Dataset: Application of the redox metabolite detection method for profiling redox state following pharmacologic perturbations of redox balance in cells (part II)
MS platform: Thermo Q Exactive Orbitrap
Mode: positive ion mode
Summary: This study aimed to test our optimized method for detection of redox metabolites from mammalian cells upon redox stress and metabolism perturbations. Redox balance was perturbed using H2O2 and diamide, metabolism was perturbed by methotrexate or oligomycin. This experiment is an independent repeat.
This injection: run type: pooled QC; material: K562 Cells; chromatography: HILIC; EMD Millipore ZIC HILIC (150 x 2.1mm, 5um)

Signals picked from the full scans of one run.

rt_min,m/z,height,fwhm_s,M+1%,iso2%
11.96,968.943,1.9e5,15,-,-
11.96,212.086,1.9e5,35,-,-
11.96,990.917,1.6e5,13,-,-
11.96,620.899,1.6e5,17,-,-
11.96,621.068,1.5e5,46,-,-
11.96,528.925,1.4e5,15,27,-
11.96,530.034,1.3e5,20,-,-
11.96,212.106,1.2e5,13,-,-
11.96,184.067,1.1e5,9,-,-
11.96,540.934,9.2e4,17,-,-
11.96,252.123,7.4e4,128,-,-
11.96,172.170,7.2e4,161,-,-
11.96,253.103,6.6e4,22,-,-
11.96,520.971,6.6e4,11,-,-
11.96,139.018,6.4e4,26,-,-
11.96,985.969,5.9e4,9,-,-
11.96,485.012,5.5e4,13,-,-
11.96,474.379,5.0e4,50,-,-
11.99,245.077,7.0e5,15,10,-
11.99,523.972,4.6e5,22,17,-
11.99,405.009,1.8e5,26,-,-
11.99,522.922,1.7e5,15,-,-
11.99,537.899,1.0e5,15,-,-
11.99,578.925,9.7e4,15,-,-
11.99,384.403,7.5e4,17,-,-
11.99,445.035,6.1e4,39,-,-
11.99,285.069,6.1e4,9,-,-
11.99,532.385,5.4e4,13,-,-
11.99,219.195,5.1e4,85,-,-
11.99,383.217,5.0e4,26,-,-
11.99,761.587,4.9e4,17,-,-
12.03,249.071,8.6e5,13,10,-
12.03,194.085,4.4e5,143,-,-
12.03,422.036,1.7e5,24,-,-
12.03,212.085,1.7e5,28,-,-
12.03,240.142,1.3e5,228,-,-
12.03,97.029,9.8e4,20,-,-
12.03,724.876,7.1e4,22,-,-
12.03,648.889,6.3e4,15,-,-
12.03,740.846,5.7e4,11,-,-
12.03,244.118,5.0e4,26,-,-
12.07,506.959,8.0e5,26,-,-
12.07,528.941,2.6e5,26,-,-
12.07,322.089,2.4e5,17,-,-
12.07,277.032,2.3e5,17,-,-
12.07,288.084,1.2e5,17,-,-
12.07,828.590,9.6e4,13,-,-
12.07,184.065,8.6e4,33,-,-
12.07,172.097,6.8e4,161,-,-
12.07,358.201,6.6e4,9,-,-
12.07,271.053,6.5e4,11,-,-
12.07,133.061,6.0e4,22,-,-
12.07,144.175,4.9e4,20,-,-
12.10,259.021,7.2e5,17,-,-
12.10,292.982,5.2e5,11,-,-
12.10,338.040,3.8e5,11,-,-
12.10,621.938,3.5e5,11,24,23
12.10,299.013,2.0e5,17,-,-
12.10,637.916,9.7e4,11,-,-
12.10,304.248,9.5e4,192,-,-
12.10,140.995,8.6e4,13,-,-
12.10,218.975,7.7e4,15,-,-
12.10,176.962,7.3e4,15,-,-
12.10,138.055,6.8e4,46,-,-
12.10,215.094,6.5e4,41,-,-
12.10,202.997,6.4e4,13,-,-
12.10,194.066,5.4e4,15,-,-
12.10,208.982,5.3e4,9,-,-
12.10,538.163,5.2e4,28,-,-
12.10,209.154,5.1e4,15,-,-
12.10,109.028,5.0e4,9,-,-
12.10,711.125,4.9e4,9,-,-
12.14,310.008,9.4e5,11,-,-
12.14,142.939,3.3e5,17,-,-
12.14,243.026,3.0e5,13,-,-
12.14,176.995,2.4e5,11,-,-
12.14,225.016,2.1e5,15,-,-
12.14,314.964,2.0e5,13,-,-
12.14,137.983,1.7e5,13,-,-
12.14,127.039,1.7e5,20,-,-
12.14,212.043,1.6e5,15,-,-
12.14,262.888,1.6e5,13,-,-
12.14,152.057,1.3e5,15,-,-
12.14,450.886,1.1e5,9,-,-
12.14,207.005,8.2e4,13,-,-
12.14,257.932,8.2e4,9,-,-
12.14,340.019,6.3e4,20,-,-
12.14,240.906,6.3e4,9,-,-
12.14,325.043,6.1e4,15,-,-
12.14,433.869,5.7e4,9,-,-
12.14,225.072,5.5e4,22,-,-
12.14,258.074,5.4e4,15,-,-
12.14,426.991,5.3e4,13,-,-
12.14,213.016,5.2e4,9,-,-
12.14,400.970,5.1e4,22,-,-
12.14,254.994,5.1e4,13,-,-
12.18,386.061,3.4e5,13,-,-
12.18,264.071,1.8e5,11,-,-
12.18,824.971,1.1e5,17,-,-
12.18,364.203,1.1e5,15,-,-
12.18,617.823,9.8e4,15,-,-
12.18,175.024,9.5e4,11,-,-
12.18,139.003,9.0e4,13,-,-
12.18,129.018,8.0e4,13,-,-
12.18,309.129,6.1e4,13,-,-
12.18,417.970,5.7e4,17,-,-
12.18,190.034,5.4e4,15,-,-
12.18,724.217,5.2e4,9,-,-
12.21,210.061,6.3e5,13,-,-
12.21,482.935,1.8e5,13,-,-
12.21,193.034,1.7e5,13,-,-
12.21,846.946,1.3e5,17,-,-
12.21,147.029,9.5e4,11,-,-
12.21,712.220,8.6e4,13,-,-
12.21,680.998,7.5e4,13,-,-
12.21,702.981,7.5e4,15,-,-
12.21,320.061,7.0e4,11,-,-
12.21,868.930,6.1e4,11,-,-
12.21,619.908,5.6e4,13,-,-
12.21,102.091,5.1e4,48,-,-
12.25,709.934,7.5e5,54,-,-
12.25,709.791,6.5e5,52,-,-
12.25,621.444,5.2e5,46,-,-
12.25,621.193,4.4e5,44,55,-
12.25,621.820,1.2e5,26,-,-
12.25,340.063,6.4e4,15,-,-
12.25,759.221,5.1e4,26,-,-
12.25,384.403,5.1e4,9,-,-
12.28,238.092,3.3e5,15,-,-
12.28,297.056,1.5e5,22,-,-
12.28,507.962,1.0e5,28,-,-
12.28,823.987,8.4e4,11,-,-
12.28,845.963,7.8e4,13,-,-
12.28,697.988,7.4e4,9,-,-
12.28,546.987,7.3e4,20,-,-
12.28,166.107,5.9e4,78,-,-
12.28,358.201,5.2e4,22,-,-
12.32,505.961,6.1e5,22,-,-
12.32,621.318,5.2e5,44,-,-
12.32,505.975,2.4e5,15,-,-
12.32,256.030,2.4e5,22,-,-
12.32,464.081,1.3e5,13,-,-
12.32,603.938,9.7e4,30,-,-
12.32,521.938,9.1e4,33,-,-
12.32,404.025,8.8e4,35,-,-
12.32,527.942,8.3e4,17,-,-
12.32,625.921,6.4e4,13,-,-
12.32,274.041,6.0e4,15,-,-
12.32,74.060,5.0e4,39,-,-
12.32,211.169,5.0e4,39,-,-
12.36,710.077,8.4e5,48,-,-
12.36,606.085,3.8e5,15,20,-
12.36,177.127,2.2e5,250,-,-
12.36,628.066,8.7e4,13,-,-
12.36,828.758,8.5e4,48,-,-
12.36,112.051,8.0e4,24,-,-
12.36,522.988,5.7e4,17,-,-
12.36,376.060,5.2e4,33,-,-
12.39,710.221,6.3e5,46,-,-
12.39,710.364,4.3e5,39,-,-
12.39,709.648,2.9e5,52,-,-
12.39,371.014,9.1e4,30,-,-
12.39,527.957,7.3e4,13,-,-
12.43,621.569,4.3e5,37,-,-
12.43,710.507,2.3e5,54,-,-
12.43,185.128,1.7e5,24,-,-
12.43,191.139,1.4e5,17,-,-
12.43,827.755,1.2e5,39,-,-
12.43,616.081,8.9e4,17,-,-
12.43,617.065,6.9e4,15,-,-
12.43,351.151,5.6e4,9,-,-
12.47,369.249,8.6e5,22,20,-
12.47,306.093,2.5e5,15,-,-
12.47,353.003,1.4e5,26,-,-
12.47,209.154,4.9e4,20,-,-
12.47,89.060,4.9e4,81,-,-
12.50,495.076,1.0e5,17,-,-
12.50,177.061,9.9e4,15,-,-
12.50,157.170,9.7e4,54,-,-
12.50,170.093,8.3e4,83,-,-
12.50,275.037,6.1e4,13,-,-
12.50,328.074,6.0e4,15,-,-
12.50,139.018,5.8e4,33,-,-
12.54,344.185,2.8e5,15,10,-
12.54,155.079,2.5e5,17,-,-
12.54,70.065,2.3e5,22,-,-
12.54,139.112,5.8e4,89,-,-
12.54,291.640,5.1e4,22,-,-
12.58,134.101,2.5e5,20,-,-
12.58,179.128,1.1e5,24,-,-
12.58,392.996,5.6e4,22,-,-
12.61,357.249,4.3e5,24,18,-
12.61,236.998,1.5e5,41,-,-
12.61,116.090,9.4e4,20,-,-
12.61,150.113,8.3e4,183,-,-
12.61,447.347,6.2e4,105,-,-
12.61,127.075,5.4e4,9,-,-
12.61,172.133,5.3e4,74,-,-
12.65,234.077,7.6e5,26,9,5
12.65,424.102,7.3e5,13,18,-
12.65,828.089,3.1e5,41,79,-
12.65,384.967,1.9e5,46,-,-
12.65,270.148,8.6e4,41,-,-
12.65,165.088,7.4e4,65,-,-
12.65,333.086,5.9e4,24,-,-
12.65,406.949,5.9e4,28,-,-
12.65,399.346,5.8e4,94,-,-
12.68,189.135,4.7e5,22,-,-
12.68,827.922,2.8e5,43,104,-
12.68,206.055,2.4e5,22,-,-
12.68,446.084,9.8e4,15,-,-
12.68,301.007,5.8e4,26,-,-
12.68,216.019,5.5e4,26,-,-
12.68,383.217,5.4e4,48,-,-
12.72,278.974,2.2e5,24,-,-
12.72,464.941,1.5e5,22,-,-
12.72,436.942,9.6e4,17,-,-
12.72,481.006,7.3e4,13,-,-
12.72,300.023,6.8e4,26,-,-
12.72,324.023,6.4e4,30,-,-
12.72,993.506,6.0e4,15,-,-
12.72,400.244,5.5e4,68,-,-
12.72,402.000,5.4e4,13,-,-
12.72,643.928,5.3e4,11,-,-
12.72,183.102,5.2e4,74,-,-
12.72,217.028,5.1e4,17,-,-
12.76,320.001,3.5e5,24,13,-
12.76,638.973,2.2e5,15,25,-
12.76,442.959,2.0e5,17,-,-
12.76,477.969,1.9e5,17,-,-
12.76,376.951,1.6e5,22,-,-
12.76,345.050,1.5e5,22,-,-
12.76,483.973,1.1e5,20,-,-
12.76,322.034,9.6e4,17,-,-
12.76,520.930,8.6e4,20,-,-
12.76,282.996,7.8e4,26,-,-
12.76,259.939,7.2e4,15,-,-
12.76,316.188,6.5e4,26,-,-
12.76,169.134,6.3e4,74,-,-
12.76,143.107,6.1e4,118,-,-
12.76,454.953,6.1e4,11,-,-
12.76,141.091,6.0e4,126,-,-
12.76,161.079,4.9e4,20,-,-
12.76,353.935,4.9e4,11,-,-
12.79,144.102,4.6e5,22,-,-
12.79,142.948,4.3e5,59,-,-
12.79,304.023,2.2e5,20,-,-
12.79,988.764,1.9e5,11,-,-
12.79,499.951,1.5e5,20,-,-
12.79,181.991,1.4e5,24,-,-
12.79,296.985,1.2e5,24,-,-
12.79,360.974,1.2e5,26,-,-
12.79,988.942,1.0e5,11,-,-
12.79,884.683,9.7e4,9,-,-
12.79,458.923,8.0e4,20,-,-
12.79,184.181,8.0e4,107,-,-
12.79,176.962,7.7e4,22,-,-
12.79,284.991,7.7e4,17,-,-
12.79,398.934,7.6e4,22,-,-
12.79,382.956,6.3e4,22,-,-
12.79,220.925,5.8e4,13,-,-
12.79,535.967,5.7e4,11,-,-
12.79,455.884,5.3e4,17,-,-
12.79,993.705,5.1e4,13,-,-
12.79,618.905,4.9e4,13,-,-
12.83,934.055,9.2e4,28,-,-
12.83,262.907,9.0e4,68,-,-
12.83,183.110,7.3e4,11,-,-
12.83,203.053,5.8e4,15,-,-
12.83,406.145,4.8e4,13,-,-
12.86,130.086,3.2e5,17,-,-
12.86,243.157,1.8e5,22,-,-
12.86,988.705,1.7e5,35,-,-
12.86,175.144,1.3e5,24,-,-
12.86,177.102,1.1e5,33,-,-
12.86,363.924,1.1e5,30,-,-
12.86,232.043,5.8e4,17,-,-
12.90,160.076,4.6e5,39,-,-
12.90,933.721,2.3e5,9,-,-
12.90,988.467,2.1e5,9,-,-
12.90,933.999,1.3e5,11,-,-
12.90,714.975,8.3e4,9,-,-
12.90,212.105,5.1e4,9,-,-
12.94,988.645,2.7e5,17,-,-
12.94,988.585,2.6e5,24,-,-
12.94,933.888,2.5e5,17,-,-
12.94,933.776,2.4e5,15,-,-
12.94,933.610,1.7e5,13,-,-
12.94,933.665,1.6e5,11,-,-
12.94,988.822,1.4e5,20,-,-
12.94,392.130,6.6e4,9,-,-
12.94,261.121,6.3e4,33,-,-
12.94,989.000,6.0e4,13,-,-
12.94,281.962,5.2e4,15,-,-
12.97,933.832,2.0e5,22,-,-
12.97,988.527,1.9e5,22,-,-
13.01,139.018,6.5e4,31,-,-
13.01,476.079,4.9e4,11,-,-
13.05,598.068,1.0e6,15,18,5
13.05,603.024,5.9e5,15,19,-
13.05,422.036,3.8e5,15,-,-
13.05,563.978,2.8e5,28,25,-
13.05,545.966,2.4e5,26,33,-
13.05,581.041,2.4e5,15,21,-
13.05,625.005,2.2e5,15,-,-
13.05,545.982,1.6e5,28,-,-
13.05,586.994,1.1e5,22,-,-
13.05,159.149,6.4e4,9,-,-
13.05,252.123,6.0e4,61,-,-
13.05,319.161,5.3e4,17,-,-
13.05,428.036,5.2e4,11,-,-
13.05,128.107,4.9e4,67,-,-
13.08,561.944,1.5e5,26,-,-
13.08,583.927,5.5e4,26,-,-
13.12,643.944,1.1e5,24,-,-
13.12,567.962,7.6e4,26,-,-
13.12,444.031,7.1e4,31,-,-
13.12,308.090,6.7e4,14,-,-
13.12,123.117,5.1e4,68,-,-
13.12,198.128,4.9e4,26,-,-
13.15,455.081,6.7e5,13,18,-
13.15,933.553,1.4e5,9,-,-
13.15,988.763,1.3e5,11,-,-
13.15,612.694,1.3e5,15,-,-
13.15,477.063,1.2e5,13,-,-
13.15,237.196,1.0e5,235,-,-
13.15,857.568,8.3e4,11,-,-
13.15,487.213,8.0e4,17,-,-
13.15,358.233,6.7e4,39,-,-
13.15,464.373,6.7e4,37,-,-
13.15,384.403,6.2e4,22,-,-
13.15,203.150,5.9e4,17,-,-
13.15,665.926,5.9e4,26,-,-
13.15,562.994,5.7e4,17,-,-
13.15,933.499,5.4e4,13,-,-
13.15,172.133,5.2e4,37,-,-
13.15,153.128,5.1e4,9,-,-
13.19,152.057,9.3e4,37,-,-
13.19,857.367,7.5e4,13,-,-
13.19,431.384,6.3e4,41,-,-
13.19,415.009,5.2e4,11,-,-
13.19,219.195,5.0e4,15,-,-
13.23,137.065,9.8e4,13,-,-
13.23,218.984,8.6e4,28,-,-
13.23,203.007,7.8e4,31,-,-
13.26,325.160,1.3e5,22,-,-
13.26,857.168,5.7e4,9,-,-
13.30,659.593,1.3e5,20,-,-
13.30,141.091,6.1e4,26,-,-
13.34,164.930,1.2e5,28,-,-
13.34,198.001,8.4e4,31,-,-
13.34,177.958,5.2e4,26,-,-
13.34,199.990,5.1e4,35,-,-
13.37,197.017,5.5e4,22,-,-
13.41,714.893,3.3e5,44,-,-
13.41,714.475,2.8e5,50,-,-
13.41,659.671,2.5e5,17,-,-
13.41,715.060,2.4e5,26,-,-
13.41,659.901,2.3e5,33,-,-
13.41,612.766,1.6e5,7,-,-
13.41,827.921,1.1e5,9,-,-
13.41,169.122,6.1e4,44,-,-
13.41,344.228,5.3e4,15,-,-
13.41,179.990,5.0e4,20,-,-
13.45,714.559,5.8e5,33,-,-
13.45,138.068,2.0e5,28,-,-
13.45,137.066,1.6e5,17,-,-
13.45,189.135,1.6e5,22,-,-
13.45,137.075,1.4e5,24,-,-
13.45,255.097,1.0e5,37,-,-
13.45,278.202,6.6e4,42,-,-
13.45,280.105,5.7e4,70,-,-
13.45,137.028,5.1e4,9,-,-
13.48,137.076,1.7e5,28,-,-
13.48,365.035,1.0e5,26,-,-
13.48,225.052,9.1e4,22,-,-
13.48,212.105,8.5e4,11,-,-
13.48,857.672,6.4e4,9,-,-
13.52,84.081,7.4e5,11,-,-
13.52,191.077,5.3e5,22,-,-
13.52,714.977,3.5e5,31,-,-
13.52,289.053,2.3e5,26,-,-
13.52,659.748,2.3e5,33,-,-
13.52,779.791,1.9e5,26,-,-
13.52,226.086,1.3e5,24,-,-
13.52,413.164,1.0e5,15,-,-
13.52,130.091,9.4e4,11,-,-
13.52,989.000,9.1e4,9,-,-
13.52,387.030,8.8e4,17,-,-
13.52,209.075,8.1e4,26,-,-
13.52,307.051,8.0e4,22,-,-
13.52,283.036,7.9e4,22,-,-
13.52,415.153,7.3e4,13,-,-
13.52,363.046,6.6e4,24,-,-
13.52,250.051,5.5e4,35,-,-
13.52,282.221,5.3e4,131,-,-
13.52,267.113,4.9e4,17,-,-
13.52,463.147,4.8e4,24,-,-
13.56,714.726,7.8e5,24,-,-
13.56,147.106,1.8e5,9,-,-
